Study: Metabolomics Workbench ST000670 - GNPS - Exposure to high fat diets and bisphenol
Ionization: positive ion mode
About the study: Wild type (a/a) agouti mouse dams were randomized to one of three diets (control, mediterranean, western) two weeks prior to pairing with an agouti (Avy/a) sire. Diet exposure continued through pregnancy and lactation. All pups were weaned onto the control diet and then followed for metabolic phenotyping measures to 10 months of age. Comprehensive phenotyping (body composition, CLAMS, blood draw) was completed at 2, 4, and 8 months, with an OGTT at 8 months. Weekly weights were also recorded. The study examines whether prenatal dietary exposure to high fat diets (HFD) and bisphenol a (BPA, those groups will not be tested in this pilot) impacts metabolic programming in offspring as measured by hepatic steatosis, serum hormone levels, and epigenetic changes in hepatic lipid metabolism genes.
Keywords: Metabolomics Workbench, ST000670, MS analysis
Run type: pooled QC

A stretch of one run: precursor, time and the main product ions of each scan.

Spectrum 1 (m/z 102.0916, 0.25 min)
* 60.043 = 100
* 60.079 = 24

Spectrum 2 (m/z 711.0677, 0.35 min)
* 177.032 = 13
* 179.029 = 8
* 283.032 = 13
* 285.029 = 19
* 287.026 = 4
* 336.033 = 52
* 338.030 = 100
* 340.026 = 36
* 389.032 = 7
* 391.029 = 19
* 393.026 = 9
* 442.031 = 14
* 444.029 = 48
* 446.026 = 34
* 497.029 = 26
* 499.026 = 27
* 605.026 = 5
* 658.026 = 6

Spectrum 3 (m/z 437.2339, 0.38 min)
* 112.896 = 3
* 114.893 = 6
* 136.940 = 3
* 138.938 = 3
* 166.947 = 2
* 166.956 = 4
* 186.993 = 2
* 268.831 = 4
* 268.998 = 6
* 278.900 = 3
* 307.016 = 3
* 338.857 = 3
* 338.998 = 5
* 354.881 = 3
* 354.978 = 4
* 364.987 = 4
* 365.126 = 3
* 365.156 = 100

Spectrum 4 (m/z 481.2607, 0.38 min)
* 136.940 = 100
* 202.969 = 6
* 218.943 = 65
* 234.917 = 16
* 284.970 = 6
* 300.946 = 63
* 316.921 = 75
* 365.158 = 3
* 382.949 = 12
* 398.923 = 9
* 437.223 = 3

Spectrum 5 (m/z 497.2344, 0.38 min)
* 136.940 = 100
* 218.942 = 63
* 234.916 = 43
* 300.945 = 29
* 316.920 = 93
* 332.892 = 16
* 398.922 = 26
* 414.898 = 5
* 480.925 = 4
* 497.235 = 66

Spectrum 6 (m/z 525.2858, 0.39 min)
* 112.895 = 3
* 114.896 = 3
* 136.940 = 57
* 165.967 = 3
* 218.943 = 37
* 234.916 = 28
* 262.924 = 4
* 278.899 = 6
* 300.946 = 15
* 316.919 = 43
* 332.891 = 7
* 360.958 = 8
* 398.923 = 15
* 414.894 = 6
* 442.906 = 3
* 480.919 = 4
* 496.902 = 25
* 497.234 = 100

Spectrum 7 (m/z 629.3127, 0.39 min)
* 136.940 = 21
* 202.969 = 10
* 218.942 = 15
* 234.916 = 9
* 236.913 = 6
* 284.972 = 28
* 292.873 = 6
* 300.945 = 32
* 307.014 = 9
* 334.894 = 6
* 382.947 = 6
* 448.976 = 20
* 464.952 = 28
* 530.976 = 11
* 541.259 = 20
* 546.957 = 20
* 585.284 = 100
* 629.310 = 96

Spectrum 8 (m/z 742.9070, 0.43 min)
* 136.940 = 25
* 218.942 = 37
* 234.917 = 18
* 300.945 = 57
* 316.918 = 46
* 318.918 = 15
* 398.923 = 23
* 464.952 = 26
* 480.925 = 65
* 496.900 = 24
* 498.899 = 17
* 562.929 = 62
* 578.899 = 68
* 580.896 = 33
* 644.933 = 22
* 676.874 = 19
* 678.882 = 35
* 742.906 = 100

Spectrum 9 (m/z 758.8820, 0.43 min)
* 136.939 = 21
* 218.943 = 27
* 234.916 = 13
* 300.946 = 55
* 316.920 = 79
* 332.892 = 10
* 398.923 = 33
* 464.948 = 22
* 480.925 = 61
* 496.898 = 28
* 562.929 = 43
* 578.904 = 76
* 594.877 = 21
* 644.931 = 23
* 660.902 = 29
* 678.879 = 10
* 742.906 = 43
* 758.881 = 100

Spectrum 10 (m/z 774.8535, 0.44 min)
* 136.940 = 25
* 218.942 = 30
* 234.916 = 26
* 300.946 = 52
* 316.920 = 80
* 398.927 = 41
* 414.897 = 30
* 480.925 = 81
* 496.897 = 71
* 562.926 = 40
* 578.902 = 100
* 594.876 = 68
* 610.841 = 21
* 676.884 = 25
* 742.899 = 29
* 758.872 = 58
* 758.903 = 26
* 774.858 = 85

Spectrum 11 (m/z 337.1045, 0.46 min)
* 136.940 = 27
* 138.942 = 8
* 176.881 = 3
* 178.871 = 3
* 218.942 = 35
* 234.918 = 9
* 238.914 = 5
* 255.098 = 4
* 295.014 = 8
* 299.138 = 12
* 316.922 = 24
* 317.018 = 3
* 317.053 = 12
* 317.085 = 7
* 317.123 = 7
* 317.139 = 9
* 317.203 = 5
* 337.104 = 100

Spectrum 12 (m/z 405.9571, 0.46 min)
* 105.069 = 8
* 121.065 = 11
* 122.066 = 8
* 136.939 = 19
* 202.968 = 13
* 218.943 = 30
* 284.970 = 32
* 285.047 = 17
* 300.946 = 49
* 301.077 = 9
* 302.031 = 10
* 337.104 = 26
* 346.019 = 51
* 382.966 = 9
* 383.180 = 10
* 383.329 = 38
* 389.186 = 33
* 405.960 = 100

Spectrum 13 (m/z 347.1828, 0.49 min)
* 141.103 = 5
* 166.952 = 10
* 172.985 = 8
* 189.019 = 5
* 198.024 = 7
* 198.056 = 6
* 212.035 = 4
* 260.024 = 12
* 284.016 = 5
* 285.997 = 6
* 286.995 = 7
* 301.101 = 7
* 302.028 = 43
* 303.032 = 11
* 318.027 = 10
* 320.044 = 4
* 329.240 = 4
* 347.182 = 100

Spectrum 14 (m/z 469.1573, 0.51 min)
* 453.166 = 100
* 463.263 = 59
* 469.155 = 55

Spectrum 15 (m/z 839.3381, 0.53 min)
* 425.135 = 54
* 453.166 = 100
* 839.337 = 14

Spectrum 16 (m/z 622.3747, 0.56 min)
* 219.173 = 91
* 387.180 = 8
* 437.196 = 4
* 439.195 = 3
* 453.163 = 3
* 473.261 = 7
* 521.306 = 100
* 622.371 = 82

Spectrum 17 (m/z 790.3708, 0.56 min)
* 121.064 = 3
* 147.062 = 4
* 219.173 = 60
* 267.121 = 12
* 375.189 = 3
* 387.179 = 100
* 404.203 = 58
* 415.218 = 3
* 426.148 = 4
* 437.195 = 9
* 438.192 = 3
* 453.166 = 23
* 454.168 = 14
* 521.307 = 22
* 622.309 = 3
* 622.371 = 81
* 730.366 = 3
* 790.378 = 16

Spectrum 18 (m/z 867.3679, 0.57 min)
* 451.722 = 4
* 453.165 = 100
* 454.057 = 9
* 454.078 = 5
* 454.243 = 7
* 454.289 = 2
* 454.380 = 8
* 454.410 = 9
* 454.554 = 21
* 454.721 = 15
* 454.880 = 11
* 455.056 = 8
* 867.365 = 20

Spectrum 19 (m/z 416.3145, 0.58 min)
* 119.086 = 100
* 120.089 = 59
* 135.081 = 5
* 136.083 = 4
* 282.141 = 2

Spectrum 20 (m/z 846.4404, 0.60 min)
* 119.086 = 14
* 135.081 = 6
* 281.138 = 13
* 295.117 = 3
* 397.200 = 3
* 413.887 = 2
* 415.209 = 100
* 432.236 = 46
* 846.438 = 24

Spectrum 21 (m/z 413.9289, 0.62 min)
* 115.053 = 3
* 119.086 = 2
* 129.119 = 2
* 135.045 = 11
* 143.048 = 13
* 143.070 = 2
* 159.043 = 5
* 171.043 = 18
* 173.058 = 4
* 201.053 = 95
* 209.090 = 4
* 255.118 = 5
* 286.144 = 100

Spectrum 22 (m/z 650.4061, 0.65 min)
* 119.085 = 4
* 219.173 = 60
* 415.208 = 19
* 432.232 = 3
* 437.192 = 6
* 453.166 = 100
* 454.169 = 5
* 551.137 = 9
* 551.320 = 18
* 650.401 = 82

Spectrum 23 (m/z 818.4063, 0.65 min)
* 119.085 = 11
* 135.079 = 3
* 219.172 = 4
* 281.136 = 6
* 387.185 = 18
* 404.207 = 8
* 415.209 = 100
* 432.236 = 53
* 453.163 = 4
* 650.403 = 10
* 818.416 = 21

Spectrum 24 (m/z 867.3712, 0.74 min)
* 451.721 = 3
* 453.164 = 100
* 454.057 = 3
* 454.243 = 4
* 454.381 = 2
* 454.555 = 10
* 454.721 = 3
* 454.880 = 2
* 867.366 = 20

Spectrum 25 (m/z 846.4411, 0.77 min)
* 119.086 = 9
* 135.081 = 3
* 281.139 = 7
* 415.211 = 100
* 432.238 = 31
* 846.442 = 15

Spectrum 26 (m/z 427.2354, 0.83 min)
* 59.062 = 55
* 121.106 = 2
* 177.119 = 3
* 262.980 = 3
* 283.175 = 4
* 284.182 = 4
* 366.304 = 1
* 391.316 = 3
* 391.339 = 2
* 392.250 = 1
* 409.328 = 4
* 410.278 = 2
* 410.312 = 5
* 427.235 = 100

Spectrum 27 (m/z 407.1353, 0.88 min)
* 133.064 = 3
* 175.013 = 2
* 227.045 = 2
* 257.057 = 3
* 295.029 = 4
* 313.120 = 23
* 347.023 = 2
* 347.150 = 1
* 351.094 = 6
* 361.177 = 3
* 369.182 = 18
* 389.344 = 2
* 407.139 = 100

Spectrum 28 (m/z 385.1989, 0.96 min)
* 119.081 = 2
* 129.070 = 2
* 130.048 = 3
* 133.065 = 100
* 251.127 = 34
* 332.266 = 5
* 337.075 = 6
* 337.143 = 3
* 337.214 = 24
* 350.300 = 3
* 368.296 = 3
* 385.204 = 3

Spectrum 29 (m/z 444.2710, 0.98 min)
* 59.063 = 7
* 119.086 = 33
* 133.065 = 5
* 175.013 = 3
* 175.058 = 3
* 227.046 = 4
* 279.125 = 4
* 287.067 = 12
* 343.128 = 42
* 349.093 = 4
* 350.098 = 6
* 363.322 = 5
* 399.191 = 51
* 406.161 = 6
* 423.155 = 100
* 423.210 = 5
* 423.330 = 10
* 427.211 = 25

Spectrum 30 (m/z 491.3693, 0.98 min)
* 59.062 = 19
* 146.984 = 4
* 227.048 = 6
* 287.066 = 11
* 343.129 = 36
* 371.205 = 7
* 390.345 = 6
* 391.292 = 6
* 399.192 = 47
* 423.156 = 16
* 427.211 = 25
* 427.335 = 6
* 431.216 = 6
* 432.217 = 25
* 444.254 = 100
* 455.358 = 9
* 473.358 = 14
* 491.366 = 91

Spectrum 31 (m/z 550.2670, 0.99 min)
* 119.049 = 3
* 184.072 = 4
* 265.108 = 3
* 337.026 = 4
* 393.086 = 8
* 449.146 = 17
* 477.175 = 3
* 490.272 = 3
* 491.285 = 3
* 494.206 = 17
* 495.214 = 64
* 495.253 = 4
* 495.321 = 3
* 505.220 = 13
* 515.367 = 6
* 533.233 = 3
* 533.387 = 4
* 550.271 = 100

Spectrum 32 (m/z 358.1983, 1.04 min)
* 59.063 = 16
* 60.083 = 5
* 91.059 = 10
* 119.085 = 6
* 149.024 = 54
* 205.087 = 31
* 215.141 = 14
* 215.158 = 5
* 256.964 = 8
* 274.977 = 31
* 292.988 = 40
* 313.144 = 43
* 313.210 = 5
* 341.094 = 100
* 341.161 = 15
* 341.179 = 6
* 341.303 = 14
* 358.199 = 62

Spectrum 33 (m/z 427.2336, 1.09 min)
* 59.062 = 63
* 88.114 = 2
* 119.086 = 5
* 133.064 = 10
* 135.081 = 8
* 149.094 = 2
* 201.124 = 2
* 207.101 = 7
* 263.128 = 73
* 318.299 = 14
* 325.271 = 2
* 344.983 = 2
* 397.198 = 100
* 409.268 = 5
* 414.242 = 31
* 414.269 = 7
* 427.234 = 100

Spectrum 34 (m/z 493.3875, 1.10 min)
* 146.982 = 4
* 184.074 = 6
* 260.999 = 2
* 285.243 = 5
* 363.161 = 2
* 364.170 = 5
* 419.236 = 3
* 420.235 = 5
* 427.234 = 4
* 431.213 = 43
* 439.363 = 3
* 475.298 = 3
* 475.379 = 13
* 476.300 = 9
* 490.291 = 100
* 490.356 = 29
* 493.388 = 18

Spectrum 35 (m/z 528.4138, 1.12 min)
* 133.085 = 4
* 177.111 = 3
* 184.073 = 16
* 349.308 = 3
* 371.225 = 8
* 457.364 = 3
* 475.375 = 5
* 493.384 = 11
* 500.311 = 9
* 511.387 = 21
* 516.688 = 2
* 518.321 = 100
* 528.408 = 59

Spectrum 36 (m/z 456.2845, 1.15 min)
* 59.062 = 13
* 88.113 = 3
* 119.084 = 4
* 135.080 = 3
* 156.138 = 20
* 199.109 = 3
* 207.099 = 6
* 263.127 = 32
* 397.200 = 100
* 403.313 = 3
* 425.317 = 5
* 435.148 = 17
* 435.173 = 6
* 439.335 = 3
* 442.259 = 29
* 442.337 = 4
* 442.357 = 5
* 456.283 = 65

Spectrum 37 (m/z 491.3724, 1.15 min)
* 59.067 = 3
* 133.063 = 4
* 135.079 = 8
* 184.073 = 8
* 231.097 = 5
* 249.114 = 4
* 281.136 = 12
* 291.160 = 6
* 397.207 = 4
* 415.209 = 69
* 419.180 = 20
* 425.224 = 4
* 456.287 = 5
* 456.331 = 9
* 460.143 = 3
* 460.266 = 100
* 460.369 = 5
* 473.359 = 4

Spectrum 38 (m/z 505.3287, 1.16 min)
* 167.120 = 7
* 175.108 = 5
* 184.071 = 14
* 281.127 = 3
* 282.249 = 10
* 299.260 = 9
* 375.322 = 6
* 397.196 = 10
* 415.210 = 57
* 419.177 = 18
* 432.223 = 23
* 460.275 = 80
* 473.362 = 9
* 488.290 = 9
* 491.219 = 7
* 491.251 = 11
* 491.319 = 100
* 491.370 = 82

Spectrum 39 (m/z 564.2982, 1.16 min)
* 184.072 = 64
* 519.236 = 2
* 526.325 = 6
* 544.337 = 100
* 564.300 = 14

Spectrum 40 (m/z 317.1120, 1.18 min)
* 57.074 = 2
* 135.130 = 3
* 198.988 = 6
* 256.966 = 4
* 264.244 = 9
* 282.250 = 9
* 284.221 = 4
* 284.295 = 4
* 292.991 = 7
* 300.259 = 21
* 301.141 = 100
* 317.111 = 25

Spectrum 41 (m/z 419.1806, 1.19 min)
* 135.081 = 2
* 149.023 = 2
* 199.071 = 4
* 207.100 = 2
* 208.105 = 2
* 209.102 = 2
* 264.129 = 3
* 265.135 = 3
* 299.160 = 5
* 299.185 = 2
* 340.256 = 2
* 356.984 = 2
* 398.203 = 13
* 398.326 = 15
* 399.203 = 16
* 399.248 = 24
* 399.331 = 30
* 419.182 = 100

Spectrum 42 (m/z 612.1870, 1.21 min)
* 184.073 = 36
* 279.115 = 4
* 539.105 = 6
* 550.329 = 11
* 568.338 = 100
* 595.159 = 20
* 612.191 = 10

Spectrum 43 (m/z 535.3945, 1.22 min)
* 133.064 = 4
* 231.101 = 7
* 249.112 = 9
* 339.250 = 35
* 359.200 = 7
* 415.208 = 4
* 417.364 = 3
* 424.340 = 30
* 471.271 = 3
* 471.330 = 14
* 475.272 = 2
* 476.203 = 2
* 488.300 = 10
* 488.354 = 18
* 500.374 = 8
* 517.385 = 3
* 518.201 = 2
* 535.393 = 100

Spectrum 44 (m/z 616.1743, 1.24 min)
* 498.144 = 1
* 507.243 = 1
* 543.145 = 1
* 547.219 = 3
* 557.159 = 12
* 558.285 = 1
* 566.319 = 2
* 606.290 = 14
* 616.172 = 100

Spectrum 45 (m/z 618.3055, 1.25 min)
* 104.107 = 2
* 319.193 = 2
* 337.204 = 3
* 443.185 = 2
* 473.196 = 4
* 498.149 = 2
* 499.207 = 5
* 502.258 = 6
* 557.160 = 11
* 558.286 = 15
* 606.289 = 2
* 616.173 = 51
* 618.303 = 100

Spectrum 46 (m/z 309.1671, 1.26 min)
* 69.038 = 5
* 124.999 = 4
* 129.066 = 7
* 133.064 = 100
* 144.089 = 12
* 147.080 = 7
* 152.100 = 12
* 159.113 = 28
* 165.160 = 3
* 187.110 = 4
* 226.162 = 6
* 231.099 = 92
* 240.096 = 9
* 249.110 = 22
* 292.263 = 14

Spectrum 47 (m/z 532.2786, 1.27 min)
* 104.106 = 3
* 179.027 = 4
* 317.273 = 3
* 337.274 = 4
* 385.270 = 63
* 435.362 = 3
* 457.232 = 10
* 467.271 = 21
* 473.204 = 20
* 483.247 = 4
* 494.319 = 19
* 503.338 = 3
* 508.277 = 20
* 516.307 = 21
* 521.346 = 5
* 526.289 = 100
* 526.345 = 37
* 532.278 = 77

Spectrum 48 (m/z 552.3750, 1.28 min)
* 104.109 = 11
* 184.073 = 21
* 385.269 = 11
* 385.296 = 10
* 389.343 = 8
* 483.382 = 10
* 494.321 = 100
* 501.391 = 38
* 517.382 = 12
* 519.395 = 14
* 526.285 = 8
* 526.353 = 26
* 532.279 = 23
* 532.400 = 20
* 535.398 = 23
* 536.399 = 16
* 536.425 = 9
* 552.369 = 31

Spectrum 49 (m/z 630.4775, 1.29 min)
* 133.085 = 4
* 177.110 = 4
* 184.073 = 3
* 407.255 = 3
* 459.275 = 12
* 487.218 = 3
* 499.217 = 3
* 523.218 = 7
* 531.243 = 61
* 558.298 = 8
* 572.334 = 5
* 582.293 = 22
* 590.265 = 3
* 590.317 = 100
* 590.424 = 2
* 613.452 = 7
* 630.474 = 61

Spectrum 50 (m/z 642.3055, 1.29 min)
* 104.106 = 3
* 184.072 = 2
* 343.194 = 8
* 459.278 = 5
* 497.178 = 2
* 523.219 = 8
* 526.253 = 7
* 531.244 = 15
* 560.305 = 2
* 572.331 = 2
* 582.283 = 35
* 589.443 = 3
* 590.317 = 23
* 613.440 = 4
* 625.263 = 2
* 630.175 = 3
* 630.473 = 36
* 642.302 = 100

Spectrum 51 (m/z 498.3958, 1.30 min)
* 59.062 = 5
* 87.042 = 4
* 89.061 = 11
* 133.085 = 18
* 133.095 = 4
* 177.111 = 10
* 283.174 = 4
* 313.194 = 3
* 327.202 = 76
* 435.379 = 3
* 445.301 = 6
* 463.366 = 5
* 463.376 = 8
* 481.376 = 25
* 498.398 = 100

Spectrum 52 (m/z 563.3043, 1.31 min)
* 124.999 = 6
* 184.073 = 100
* 485.254 = 5
* 526.328 = 26
* 544.338 = 92

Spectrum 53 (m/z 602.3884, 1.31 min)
* 104.108 = 3
* 184.072 = 30
* 451.165 = 3
* 502.327 = 6
* 520.338 = 97
* 526.328 = 5
* 544.339 = 100
* 578.387 = 9
* 602.393 = 12

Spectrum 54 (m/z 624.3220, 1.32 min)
* 184.073 = 15
* 461.200 = 6
* 483.246 = 12
* 502.326 = 2
* 503.186 = 6
* 520.339 = 31
* 526.326 = 4
* 542.320 = 31
* 544.339 = 100
* 564.242 = 4
* 564.304 = 4
* 578.389 = 3
* 589.448 = 3
* 602.330 = 14
* 602.382 = 5
* 624.320 = 26

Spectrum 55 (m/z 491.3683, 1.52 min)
* 184.073 = 2
* 219.176 = 1
* 251.203 = 1
* 306.278 = 1
* 337.273 = 10
* 377.081 = 1
* 405.126 = 1
* 417.238 = 1
* 419.263 = 1
* 431.170 = 3
* 460.284 = 5
* 461.180 = 2
* 473.358 = 1
* 478.195 = 1
* 478.291 = 21
* 478.323 = 12
* 489.804 = 1
* 491.370 = 100

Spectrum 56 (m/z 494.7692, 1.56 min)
* 104.103 = 4
* 156.135 = 4
* 184.072 = 6
* 239.233 = 2
* 313.272 = 61
* 400.343 = 100
* 454.272 = 12
* 454.293 = 15
* 454.380 = 10

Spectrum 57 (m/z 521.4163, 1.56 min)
* 104.108 = 2
* 146.981 = 5
* 184.072 = 12
* 185.077 = 2
* 313.274 = 17
* 459.248 = 100
* 503.333 = 4
* 518.319 = 64
* 521.419 = 5

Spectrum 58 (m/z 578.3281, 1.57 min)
* 104.107 = 3
* 459.245 = 2
* 475.223 = 24
* 518.318 = 10
* 520.339 = 6
* 521.339 = 4
* 534.295 = 100
* 578.327 = 21

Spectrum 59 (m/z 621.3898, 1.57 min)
* 133.086 = 3
* 177.112 = 3
* 371.228 = 2
* 415.253 = 27
* 437.203 = 2
* 459.248 = 4
* 518.319 = 4
* 583.438 = 4
* 600.330 = 2
* 600.466 = 74
* 621.395 = 100

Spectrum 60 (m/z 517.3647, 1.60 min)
* 133.085 = 3
* 177.111 = 3
* 221.137 = 1
* 283.175 = 2
* 326.153 = 1
* 327.201 = 33
* 459.245 = 2
* 478.327 = 2
* 495.388 = 8
* 512.415 = 60
* 515.731 = 2
* 517.370 = 100
